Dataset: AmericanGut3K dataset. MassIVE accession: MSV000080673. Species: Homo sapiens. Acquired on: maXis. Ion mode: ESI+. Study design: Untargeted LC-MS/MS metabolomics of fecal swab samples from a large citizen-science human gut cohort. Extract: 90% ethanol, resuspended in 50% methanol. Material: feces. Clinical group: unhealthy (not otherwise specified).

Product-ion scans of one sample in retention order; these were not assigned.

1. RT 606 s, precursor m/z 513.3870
Strong [> 20 %]	147.039 / 513.389
Weak [≤ 20 %]	101.097 / 135.088 / 142.921 / 148.044 / 172.169 / 177.120 / 211.851 / 215.171 / 216.921 / 283.266 / 284.311 / 293.281 / 307.809 / 353.999 / 412.321 / 444.935 / 469.293 / 510.449 / 510.584 / 510.903

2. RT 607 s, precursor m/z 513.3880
Strong [> 20 %]	513.389
Weak [≤ 20 %]	90.063 / 128.052 / 147.038 / 180.094 / 275.282 / 283.169 / 284.246 / 312.173 / 369.212 / 389.204 / 419.180 / 428.281 / 453.515 / 458.330 / 469.322 / 470.248 / 473.268 / 494.382 / 510.474 / 511.322 / 511.418

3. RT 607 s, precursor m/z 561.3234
Strong [> 20 %]	559.380 / 559.518 / 561.326
Weak [≤ 20 %]	98.985 / 111.083 / 159.132 / 203.970 / 232.184 / 292.152 / 310.316 / 372.241 / 384.055 / 390.972 / 392.969 / 412.280 / 469.307 / 480.319 / 515.317 / 516.315 / 558.430 / 559.306 / 559.467

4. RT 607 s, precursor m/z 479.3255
Strong [> 20 %]	479.319
Weak [≤ 20 %]	98.987 / 124.936 / 205.131 / 311.119 / 364.831 / 387.214 / 408.121 / 412.958 / 436.362 / 436.981 / 459.260 / 460.465 / 463.343 / 477.391

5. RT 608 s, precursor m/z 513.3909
Strong [> 20 %]	147.042 / 513.391
Weak [≤ 20 %]	147.022 / 165.052 / 177.108 / 254.248 / 257.271 / 289.153 / 300.228 / 315.169 / 457.341 / 467.353 / 469.307 / 510.362 / 510.389 / 510.437 / 510.489 / 510.840 / 511.114 / 511.237 / 511.278 / 511.375

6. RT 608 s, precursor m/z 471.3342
Strong [> 20 %]	471.329
Weak [≤ 20 %]	98.922 / 115.072 / 147.115 / 202.169 / 371.178 / 408.243 / 425.290 / 469.179 / 469.250 / 469.369 / 469.433

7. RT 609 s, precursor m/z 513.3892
Strong [> 20 %]	147.039 / 513.390
Weak [≤ 20 %]	89.061 / 254.204 / 283.228 / 309.201 / 329.146 / 346.968 / 411.324 / 412.322 / 425.328 / 446.995 / 467.286 / 469.314 / 475.269 / 500.462 / 510.229 / 510.256 / 510.330 / 510.419 / 511.264 / 511.381

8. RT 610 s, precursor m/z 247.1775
Strong [> 20 %]	124.087
Weak [≤ 20 %]	83.058 / 125.092 / 148.090 / 165.121 / 166.116 / 189.120 / 206.135

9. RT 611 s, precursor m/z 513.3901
Strong [> 20 %]	133.025 / 513.390
Weak [≤ 20 %]	89.058 / 103.078 / 128.073 / 147.035 / 228.236 / 237.117 / 247.234 / 274.255 / 280.872 / 284.274 / 285.089 / 286.981 / 327.206 / 334.694 / 401.211 / 469.015 / 495.362 / 496.440 / 510.418 / 511.128

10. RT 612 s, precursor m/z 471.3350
Strong [> 20 %]	471.328
Weak [≤ 20 %]	187.027 / 231.176 / 303.170 / 397.281 / 424.308 / 428.417 / 430.992 / 432.172 / 443.294 / 468.233 / 468.822 / 469.266 / 469.330 / 469.387

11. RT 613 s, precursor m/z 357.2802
Strong [> 20 %]	90.975 / 99.045 / 107.956 / 121.101 / 131.095 / 133.102 / 163.032 / 163.143 / 217.191 / 218.196 / 221.150 / 223.184 / 226.959 / 243.204 / 262.186 / 283.173 / 287.162 / 337.986 / 341.275 / 355.129 / 355.287 / 355.408

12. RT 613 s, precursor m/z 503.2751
Strong [> 20 %]	503.278
Weak [≤ 20 %]	101.072 / 207.979 / 268.986 / 282.288 / 311.192 / 311.288 / 312.000 / 336.990 / 399.248 / 411.263 / 437.230 / 443.234 / 457.256 / 457.287 / 488.027 / 501.297 / 501.351

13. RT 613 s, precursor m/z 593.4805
Strong [> 20 %]	593.475
Weak [≤ 20 %]	99.081 / 151.144 / 166.925 / 207.112 / 227.202 / 247.249 / 280.267 / 283.279 / 311.284 / 333.217 / 349.272 / 399.348 / 527.453 / 547.871 / 582.323 / 589.741 / 590.073 / 590.361 / 590.549 / 590.576 / 591.431

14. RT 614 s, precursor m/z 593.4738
Strong [> 20 %]	311.296 / 593.475
Weak [≤ 20 %]	95.087 / 198.121 / 205.047 / 255.230 / 264.266 / 293.289 / 309.335 / 310.316 / 345.186 / 387.236 / 450.174 / 463.242 / 525.167 / 526.283 / 590.058 / 590.432 / 590.543 / 590.631 / 590.981 / 591.590

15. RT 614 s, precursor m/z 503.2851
Strong [> 20 %]	503.283
Weak [≤ 20 %]	169.076 / 284.163 / 344.076 / 399.238 / 438.243 / 444.981 / 457.280 / 458.282 / 478.978 / 482.283 / 500.060 / 500.327 / 500.422 / 500.484 / 501.306

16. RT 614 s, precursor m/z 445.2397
Strong [> 20 %]	445.241
Weak [≤ 20 %]	241.183 / 341.202 / 385.346 / 399.233 / 407.126 / 439.527 / 443.294 / 443.333

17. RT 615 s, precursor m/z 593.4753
Strong [> 20 %]	593.474
Weak [≤ 20 %]	133.086 / 135.120 / 156.099 / 171.124 / 180.073 / 227.195 / 228.220 / 259.896 / 282.100 / 310.325 / 327.147 / 511.955 / 529.254 / 567.867 / 575.543 / 577.524 / 587.048 / 590.366 / 591.362 / 591.410 / 591.921

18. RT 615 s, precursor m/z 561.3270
Strong [> 20 %]	515.315 / 559.384 / 561.326
Weak [≤ 20 %]	124.081 / 170.991 / 177.117 / 183.065 / 207.883 / 226.115 / 246.228 / 265.180 / 265.268 / 310.319 / 321.268 / 371.231 / 493.005 / 503.289 / 513.373 / 527.486 / 544.550 / 558.375 / 559.510

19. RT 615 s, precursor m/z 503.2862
Strong [> 20 %]	503.281
Weak [≤ 20 %]	130.858 / 133.106 / 219.173 / 278.718 / 335.186 / 374.343 / 419.259 / 434.904 / 457.275 / 458.288 / 501.198 / 501.296 / 501.342

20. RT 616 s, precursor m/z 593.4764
Strong [> 20 %]	593.473
Weak [≤ 20 %]	133.090 / 195.119 / 265.257 / 310.314 / 311.295 / 326.270 / 355.081 / 374.255 / 425.119 / 433.304 / 470.127 / 484.384 / 525.338 / 532.514 / 550.079 / 552.965 / 555.458 / 589.439 / 590.368 / 591.366 / 591.400

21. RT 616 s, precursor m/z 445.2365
Strong [> 20 %]	445.240
Weak [≤ 20 %]	168.110 / 231.101 / 385.267 / 399.235 / 443.315

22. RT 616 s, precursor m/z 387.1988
Strong [> 20 %]	385.257 / 387.198
Weak [≤ 20 %]	101.136 / 168.074 / 221.140 / 283.145 / 341.139 / 341.196 / 359.205 / 368.392 / 385.309

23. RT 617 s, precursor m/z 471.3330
Strong [> 20 %]	471.331
Weak [≤ 20 %]	89.059 / 133.081 / 187.038 / 232.976 / 246.074 / 409.183 / 413.005 / 468.366 / 468.539 / 469.211 / 469.246 / 469.359

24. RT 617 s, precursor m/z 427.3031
Strong [> 20 %]	427.303
Weak [≤ 20 %]	123.052 / 180.105 / 271.208 / 273.228 / 290.963 / 365.192 / 380.303 / 409.232 / 425.184

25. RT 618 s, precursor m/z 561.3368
Strong [> 20 %]	559.383
Weak [≤ 20 %]	133.105 / 134.998 / 158.964 / 183.060 / 232.850 / 242.279 / 356.885 / 375.217 / 396.989 / 441.361 / 445.305 / 457.295 / 480.017 / 514.383 / 515.324 / 516.316 / 522.962 / 559.133 / 559.519 / 559.816

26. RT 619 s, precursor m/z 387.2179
Strong [> 20 %]	341.194 / 385.255
Weak [≤ 20 %]	194.056 / 220.998 / 248.984 / 283.156 / 320.133 / 342.765 / 368.281 / 385.221

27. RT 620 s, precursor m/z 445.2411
Strong [> 20 %]	399.241 / 443.299 / 445.242
Weak [≤ 20 %]	109.065 / 138.066 / 140.046 / 141.087 / 181.148 / 190.906 / 276.882 / 299.155 / 399.855 / 400.230 / 401.243 / 417.362 / 442.317 / 443.335 / 443.441

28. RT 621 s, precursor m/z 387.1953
Strong [> 20 %]	385.261
Weak [≤ 20 %]	237.132 / 295.192 / 317.129 / 341.200 / 385.159

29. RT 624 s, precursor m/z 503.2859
Strong [> 20 %]	353.235 / 386.091 / 437.198 / 437.243 / 457.277 / 468.415 / 501.339
Weak [≤ 20 %]	87.055 / 175.129 / 190.106 / 269.067 / 334.975 / 501.391 / 501.423

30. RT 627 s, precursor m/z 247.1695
Strong [> 20 %]	124.088
Weak [≤ 20 %]	125.094 / 148.087 / 165.107 / 189.119 / 195.875 / 206.145

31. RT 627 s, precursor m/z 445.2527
Strong [> 20 %]	91.056 / 151.107 / 270.300 / 399.231 / 414.228 / 443.112 / 443.302 / 443.339
Weak [≤ 20 %]	275.157 / 385.259

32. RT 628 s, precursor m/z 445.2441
Strong [> 20 %]	445.241
Weak [≤ 20 %]	187.128 / 282.281 / 316.983 / 341.181 / 399.233 / 443.231 / 443.300 / 443.330

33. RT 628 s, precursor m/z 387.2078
Strong [> 20 %]	387.202
Weak [≤ 20 %]	295.183 / 321.125 / 341.204 / 342.197 / 367.095 / 385.196 / 385.257

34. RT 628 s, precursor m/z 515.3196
Strong [> 20 %]	137.058 / 284.267 / 351.050 / 429.437 / 441.787 / 447.988 / 449.212 / 451.001 / 469.317 / 470.305 / 472.265 / 512.393 / 512.504 / 513.164 / 513.220 / 513.326 / 513.366 / 513.508

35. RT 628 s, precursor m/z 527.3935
Strong [> 20 %]	525.286 / 527.401
Weak [≤ 20 %]	85.064 / 133.024 / 134.029 / 144.101 / 200.045 / 226.952 / 242.237 / 298.271 / 300.860 / 305.157 / 372.250 / 439.352 / 442.419 / 462.423 / 484.967 / 507.385 / 524.450 / 525.173 / 525.243 / 525.868

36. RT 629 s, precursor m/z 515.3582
Strong [> 20 %]	515.355
Weak [≤ 20 %]	158.962 / 165.076 / 256.260 / 285.284 / 404.108 / 414.332 / 432.992 / 434.470 / 446.466 / 447.965 / 469.313 / 512.497 / 513.247 / 513.332 / 513.497

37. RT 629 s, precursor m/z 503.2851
Strong [> 20 %]	457.281 / 503.281
Weak [≤ 20 %]	219.020 / 368.222 / 376.980 / 399.239 / 413.284 / 415.222 / 496.827 / 500.479 / 500.696 / 501.184 / 501.289 / 501.334 / 501.386

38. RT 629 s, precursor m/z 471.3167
Strong [> 20 %]	115.079 / 121.102 / 176.062 / 293.928 / 397.255 / 467.114 / 469.234 / 469.409

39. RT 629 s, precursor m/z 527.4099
Strong [> 20 %]	525.289 / 527.405
Weak [≤ 20 %]	133.025 / 227.202 / 243.230 / 327.201 / 409.231 / 443.260 / 456.962 / 484.274 / 501.830 / 509.374 / 523.326 / 524.280 / 524.374 / 524.922 / 525.229 / 525.512 / 525.756 / 525.845

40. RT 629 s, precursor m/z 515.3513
Strong [> 20 %]	515.357
Weak [≤ 20 %]	167.054 / 176.035 / 213.085 / 250.141 / 283.264 / 284.264 / 365.005 / 444.395 / 444.955 / 467.214 / 469.314 / 469.357 / 497.098 / 512.276 / 512.401 / 512.432 / 512.506 / 513.068 / 513.336 / 513.380 / 513.409

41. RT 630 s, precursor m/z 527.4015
Strong [> 20 %]	525.284 / 527.404
Weak [≤ 20 %]	89.058 / 133.026 / 144.105 / 158.966 / 173.000 / 176.063 / 227.197 / 247.161 / 255.153 / 255.237 / 290.993 / 456.264 / 457.279 / 458.279 / 486.985 / 524.362 / 524.524 / 524.845 / 525.353 / 525.390

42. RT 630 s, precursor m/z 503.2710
Strong [> 20 %]	144.107 / 183.020 / 221.068 / 273.018 / 284.756 / 290.214 / 445.719 / 455.335 / 457.291 / 458.290 / 459.293 / 465.893 / 501.002 / 501.198 / 501.331
